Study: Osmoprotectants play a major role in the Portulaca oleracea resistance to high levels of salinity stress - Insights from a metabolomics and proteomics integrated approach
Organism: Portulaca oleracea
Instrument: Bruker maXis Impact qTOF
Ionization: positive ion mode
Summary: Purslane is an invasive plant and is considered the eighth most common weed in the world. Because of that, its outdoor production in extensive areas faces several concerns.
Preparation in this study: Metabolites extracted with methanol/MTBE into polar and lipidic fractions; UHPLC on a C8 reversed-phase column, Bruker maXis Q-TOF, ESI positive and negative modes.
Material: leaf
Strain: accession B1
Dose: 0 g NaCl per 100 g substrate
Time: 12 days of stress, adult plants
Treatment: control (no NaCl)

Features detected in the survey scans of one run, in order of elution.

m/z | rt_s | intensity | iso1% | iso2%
856.688 | 978 | 8.5e2 | - | -
801.697 | 979 | 8.0e2 | - | -
751.539 | 979 | 1.0e3 | - | -
817.671 | 980 | 1.2e3 | - | -
868.127 | 980 | 8.4e2 | - | -
537.562 | 980 | 8.1e2 | - | -
696.669 | 980 | 1.4e3 | - | -
701.624 | 980 | 1.3e3 | - | -
1026.836 | 980 | 1.1e3 | - | -
839.104 | 980 | 9.5e2 | - | -
839.713 | 980 | 8.5e2 | - | -
881.701 | 980 | 8.4e2 | - | -
550.631 | 981 | 9.4e2 | - | -
1042.811 | 982 | 1.0e3 | - | -
905.752 | 983 | 1.6e3 | - | -
855.686 | 983 | 1.2e3 | - | -
743.614 | 983 | 9.2e2 | - | -
1025.833 | 983 | 1.3e3 | - | -
513.843 | 983 | 1.1e3 | - | -
723.688 | 983 | 1.0e3 | - | -
299.259 | 984 | 1.2e3 | - | -
531.856 | 984 | 1.2e3 | - | -
371.103 | 984 | 9.2e2 | - | -
722.685 | 985 | 1.4e3 | - | -
778.235 | 985 | 1.0e3 | - | -
816.929 | 985 | 9.6e2 | - | -
896.772 | 985 | 9.5e2 | - | -
715.584 | 985 | 8.8e2 | - | -
458.263 | 986 | 9.0e2 | - | -
722.520 | 987 | 8.6e2 | - | -
1012.730 | 987 | 8.0e2 | - | -
816.597 | 988 | 9.7e2 | - | -
801.699 | 988 | 8.4e2 | - | -
1013.231 | 988 | 8.3e2 | - | -
780.560 | 989 | 9.2e2 | - | -
777.900 | 989 | 8.2e2 | - | -
687.608 | 989 | 1.7e3 | - | -
683.657 | 989 | 1.1e3 | - | -
430.246 | 989 | 9.7e2 | - | -
739.206 | 989 | 8.3e2 | - | -
896.768 | 989 | 8.2e2 | - | -
838.603 | 990 | 8.4e2 | - | -
945.734 | 991 | 9.8e2 | - | -
700.512 | 991 | 9.2e2 | - | -
377.330 | 991 | 8.8e2 | - | -
894.321 | 991 | 8.0e2 | - | -
703.582 | 991 | 2.1e3 | - | -
860.774 | 991 | 1.6e3 | - | -
1041.811 | 991 | 1.5e3 | - | -
1022.885 | 991 | 1.3e3 | - | -
809.581 | 991 | 1.1e3 | - | -
441.300 | 992 | 8.0e2 | - | -
924.806 | 993 | 1.8e3 | - | -
353.268 | 993 | 1.2e3 | - | -
983.707 | 993 | 8.7e2 | - | -
821.748 | 993 | 8.2e2 | - | -
839.103 | 993 | 9.6e2 | - | -
384.372 | 994 | 1.3e3 | - | -
824.767 | 994 | 1.1e3 | - | -
1013.231 | 994 | 1.0e3 | - | -
664.467 | 994 | 9.0e2 | - | -
843.687 | 994 | 1.8e3 | 64 | -
827.713 | 994 | 1.3e3 | 61 | -
926.818 | 994 | 1.3e3 | - | -
522.599 | 994 | 9.8e2 | - | -
835.943 | 994 | 9.1e2 | - | -
861.777 | 995 | 1.6e3 | - | -
782.728 | 995 | 8.3e2 | - | -
958.884 | 995 | 1.5e3 | 79 | -
925.809 | 995 | 1.1e3 | - | -
758.888 | 996 | 1.0e3 | - | -
368.427 | 996 | 8.3e2 | - | -
762.716 | 996 | 8.1e2 | - | -
623.033 | 996 | 1.3e3 | - | -
470.333 | 996 | 8.9e2 | - | -
927.822 | 997 | 1.2e3 | - | -
308.194 | 997 | 1.0e3 | - | -
881.704 | 997 | 9.5e2 | - | -
947.749 | 997 | 8.0e2 | - | -
545.511 | 998 | 1.3e3 | - | -
681.597 | 998 | 1.1e3 | - | -
723.020 | 998 | 8.4e2 | - | -
491.840 | 998 | 9.3e2 | - | -
719.859 | 998 | 8.9e2 | - | -
836.276 | 999 | 1.1e3 | - | -
438.381 | 999 | 1.0e3 | - | -
505.857 | 999 | 9.0e2 | - | -
563.578 | 999 | 8.9e2 | - | -
322.870 | 999 | 1.0e3 | - | -
330.338 | 999 | 9.8e2 | - | -
979.817 | 1000 | 1.2e3 | - | -
996.869 | 1000 | 1.1e3 | - | -
693.497 | 1000 | 8.0e2 | - | -
797.248 | 1000 | 1.1e3 | 89 | -
783.644 | 1000 | 1.0e3 | 65 | -
1000.819 | 1000 | 9.1e2 | - | -
550.630 | 1000 | 8.5e2 | - | -
1017.793 | 1000 | 8.1e2 | - | -
984.209 | 1001 | 8.6e2 | - | -
470.335 | 1001 | 8.0e2 | - | -
782.761 | 1002 | 1.3e3 | 64 | -
361.029 | 1002 | 1.1e3 | - | -
838.605 | 1002 | 8.6e2 | - | -
531.855 | 1002 | 1.2e3 | - | -
1016.796 | 1002 | 1.1e3 | - | -
851.784 | 1002 | 1.0e3 | - | -
926.167 | 1003 | 1.1e3 | 61 | -
986.907 | 1003 | 8.6e2 | - | -
415.432 | 1004 | 1.4e3 | - | -
356.910 | 1004 | 1.1e3 | - | -
660.668 | 1004 | 1.0e3 | - | -
886.790 | 1004 | 1.6e3 | 60 | -
1005.829 | 1004 | 1.2e3 | - | -
999.816 | 1004 | 1.1e3 | - | -
855.737 | 1005 | 1.1e3 | - | -
665.624 | 1005 | 1.0e3 | - | -
897.148 | 1005 | 9.5e2 | - | -
367.115 | 1005 | 9.2e2 | - | -
664.465 | 1005 | 8.8e2 | - | -
1015.792 | 1005 | 1.9e3 | - | -
868.125 | 1006 | 8.2e2 | - | -
758.554 | 1007 | 8.6e2 | - | -
831.686 | 1007 | 1.0e3 | - | -
710.684 | 1008 | 1.0e3 | - | -
927.816 | 1008 | 8.2e2 | - | -
954.687 | 1008 | 8.6e2 | - | -
513.844 | 1008 | 8.2e2 | - | -
810.082 | 1009 | 9.6e2 | - | -
872.709 | 1009 | 9.3e2 | - | -
882.749 | 1009 | 8.5e2 | - | -
824.770 | 1010 | 1.1e3 | - | -
661.816 | 1010 | 9.1e2 | - | -
325.203 | 1010 | 9.1e2 | - | -
739.542 | 1010 | 8.0e2 | - | -
491.840 | 1011 | 1.1e3 | - | -
955.188 | 1011 | 1.1e3 | - | -
1006.832 | 1012 | 1.0e3 | - | -
310.203 | 1012 | 8.5e2 | - | -
925.665 | 1012 | 8.4e2 | - | -
836.277 | 1012 | 9.4e2 | - | -
832.693 | 1012 | 8.4e2 | - | -
827.715 | 1012 | 8.1e2 | - | -
929.761 | 1013 | 1.9e3 | 87 | -
808.742 | 1013 | 1.1e3 | - | -
986.908 | 1013 | 9.9e2 | - | -
751.540 | 1013 | 8.1e2 | - | -
777.901 | 1013 | 1.0e3 | - | -
946.886 | 1013 | 9.6e2 | - | -
815.715 | 1013 | 8.0e2 | - | -
784.648 | 1014 | 1.0e3 | - | -
955.690 | 1014 | 8.4e2 | - | -
816.929 | 1015 | 1.1e3 | - | -
470.335 | 1015 | 8.0e2 | - | -
687.650 | 1015 | 1.7e3 | - | -
783.645 | 1015 | 1.2e3 | - | -
664.465 | 1015 | 1.1e3 | - | -
984.210 | 1015 | 8.6e2 | - | -
867.625 | 1015 | 8.5e2 | - | -
896.646 | 1016 | 1.2e3 | 48 | -
423.400 | 1016 | 9.2e2 | - | -
522.600 | 1016 | 9.0e2 | - | -
768.673 | 1016 | 9.0e2 | - | -
722.521 | 1016 | 8.0e2 | - | -
513.845 | 1018 | 9.8e2 | - | -
838.602 | 1018 | 9.5e2 | 70 | -
767.668 | 1018 | 9.1e2 | - | -
299.258 | 1018 | 8.8e2 | - | -
669.621 | 1019 | 8.7e2 | - | -
837.777 | 1019 | 1.3e3 | - | -
739.542 | 1019 | 9.2e2 | - | -
784.793 | 1019 | 9.0e2 | - | -
811.761 | 1020 | 1.7e3 | - | -
430.246 | 1020 | 1.0e3 | - | -
809.581 | 1021 | 9.6e2 | 81 | -
722.518 | 1021 | 8.8e2 | - | -
912.806 | 1021 | 8.8e2 | - | -
522.599 | 1022 | 9.7e2 | - | -
441.301 | 1022 | 8.8e2 | - | -
719.859 | 1023 | 1.3e3 | - | -
857.704 | 1023 | 1.2e3 | 84 | -
751.540 | 1023 | 1.3e3 | - | -
623.034 | 1024 | 9.0e2 | - | -
513.843 | 1024 | 8.4e2 | - | -
664.465 | 1024 | 8.3e2 | - | -
898.724 | 1025 | 9.7e2 | - | -
872.776 | 1025 | 8.2e2 | - | -
304.897 | 1025 | 1.4e3 | - | -
1013.231 | 1025 | 8.1e2 | - | -
325.202 | 1026 | 1.1e3 | - | -
509.852 | 1026 | 8.4e2 | - | -
797.583 | 1026 | 8.2e2 | - | -
950.835 | 1027 | 9.4e2 | - | -
874.970 | 1027 | 9.1e2 | - | -
896.643 | 1027 | 8.6e2 | - | -
531.855 | 1028 | 1.1e3 | - | -
1012.728 | 1028 | 9.0e2 | - | -
839.103 | 1029 | 8.7e2 | - | -
372.321 | 1029 | 1.7e3 | - | -
430.915 | 1029 | 8.6e2 | - | -
897.146 | 1030 | 8.6e2 | - | -
